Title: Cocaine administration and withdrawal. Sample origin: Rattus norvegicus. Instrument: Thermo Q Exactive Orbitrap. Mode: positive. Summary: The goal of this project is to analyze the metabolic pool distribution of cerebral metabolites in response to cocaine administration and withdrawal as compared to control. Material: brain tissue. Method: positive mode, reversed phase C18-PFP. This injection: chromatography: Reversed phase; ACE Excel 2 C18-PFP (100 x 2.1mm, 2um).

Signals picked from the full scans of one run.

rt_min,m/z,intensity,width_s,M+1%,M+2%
2.55,536.6,1.9e5,2,-,-
2.56,416.1,5.9e5,3,31,9
2.56,552.3,2.3e5,2,-,-
2.57,442.4,4.1e5,3,-,-
2.57,536.2,4.1e5,2,-,-
2.57,736.2,2.3e5,3,-,-
2.57,360.0,1.5e5,2,-,-
2.57,169.2,7.2e6,2,-,-
2.57,170.2,2.0e6,2,12,-
2.57,552.8,9.5e5,3,9,-
2.57,336.7,6.9e5,2,-,-
2.57,597.0,2.6e5,3,-,-
2.57,151.2,1.6e5,5,-,-
2.58,186.1,2.5e6,2,22,3
2.58,168.3,1.6e6,2,-,-
2.58,352.8,9.4e5,2,21,-
2.58,597.5,4.1e5,2,-,-
2.58,598.1,2.4e5,2,45,-
2.58,374.9,2.0e5,2,30,12
2.58,643.7,1.8e5,2,31,-
2.58,573.9,1.8e5,2,-,-
2.58,335.8,1.6e5,3,-,-
2.59,185.1,7.7e6,2,-,-
2.59,201.9,1.2e6,2,10,-
2.59,368.1,5.2e5,4,-,-
2.59,207.1,1.8e5,3,-,-
2.59,589.8,1.4e5,2,-,-
2.59,167.2,1.3e5,5,-,-
2.59,368.8,2.8e6,2,18,4
2.59,190.1,1.1e6,2,13,-
2.59,261.1,7.8e5,2,15,-
2.59,390.9,3.3e5,2,-,-
2.59,444.4,2.7e5,2,-,-
2.59,110.2,1.3e5,2,-,-
2.60,201.3,2.5e5,3,-,-
2.61,593.1,1.6e5,5,-,-
2.61,150.2,2.4e5,9,-,-
2.62,524.0,4.7e5,2,-,-
2.62,531.6,2.7e5,3,26,-
2.62,399.0,2.1e5,2,-,-
2.63,401.8,1.6e5,4,-,-
2.63,393.3,1.4e5,2,-,-
2.64,414.9,3.0e5,3,-,-
2.65,357.0,2.2e6,2,19,5
2.65,415.7,2.1e6,2,19,4
2.65,567.1,3.8e5,3,11,8
2.65,414.0,3.3e5,2,-,-
2.65,830.9,2.2e5,2,52,-
2.65,453.8,1.8e5,4,15,-
2.65,755.5,1.5e5,3,43,-
2.66,344.2,4.8e5,2,16,6
2.67,295.1,1.6e5,2,24,-
2.68,235.2,9.8e5,2,19,2
2.69,375.1,1.6e5,2,27,-
2.69,195.9,1.3e5,8,-,-
2.70,488.7,5.0e5,2,7,7
2.70,651.2,3.1e5,2,-,-
2.71,267.9,3.7e5,2,14,7
2.71,251.1,2.2e5,2,22,-
2.71,650.9,1.7e5,3,-,-
2.72,644.2,4.9e5,2,-,-
2.72,429.9,4.5e5,2,-,-
2.73,302.3,3.6e5,2,13,-
2.73,644.7,2.5e5,2,15,-
2.73,644.0,2.4e5,2,-,-
2.73,588.1,1.7e5,3,24,-
2.73,364.1,1.3e6,2,19,5
2.74,362.0,3.9e6,2,21,-
2.74,154.1,2.7e5,2,16,-
2.74,698.8,1.4e5,3,-,-
2.74,200.1,4.7e7,2,11,28
2.74,398.8,1.5e6,2,27,-
2.74,400.7,1.1e6,2,14,18
2.74,398.1,3.0e5,2,-,-
2.74,343.6,1.5e5,2,-,-
2.74,559.4,1.4e5,4,-,-
2.75,699.0,2.5e5,4,-,-
2.75,931.6,1.6e5,3,30,-
2.76,874.8,5.0e5,2,-,-
2.76,875.4,3.7e5,2,8,-
2.77,656.6,1.4e6,2,-,-
2.77,525.5,8.7e5,2,-,-
2.78,503.0,2.7e5,2,-,-
2.79,660.6,4.5e5,3,10,7
2.79,660.0,2.6e5,2,-,-
2.79,669.9,1.9e5,3,-,-
2.79,495.7,8.4e5,3,-,-
2.79,245.1,2.5e5,2,20,9
2.79,166.1,1.8e5,8,-,-
2.79,396.8,1.6e5,2,-,-
2.79,618.5,1.6e5,3,21,-
2.80,539.1,3.7e5,2,25,11
2.80,643.0,2.8e5,2,38,12
2.80,323.2,1.5e5,2,22,9
2.82,536.1,2.1e5,3,-,-
2.83,388.2,4.7e5,2,20,-
2.83,970.2,6.0e5,4,-,-
2.83,96.2,1.7e5,3,-,-
2.83,652.3,1.3e5,4,33,-
2.84,492.2,7.9e5,3,-,-
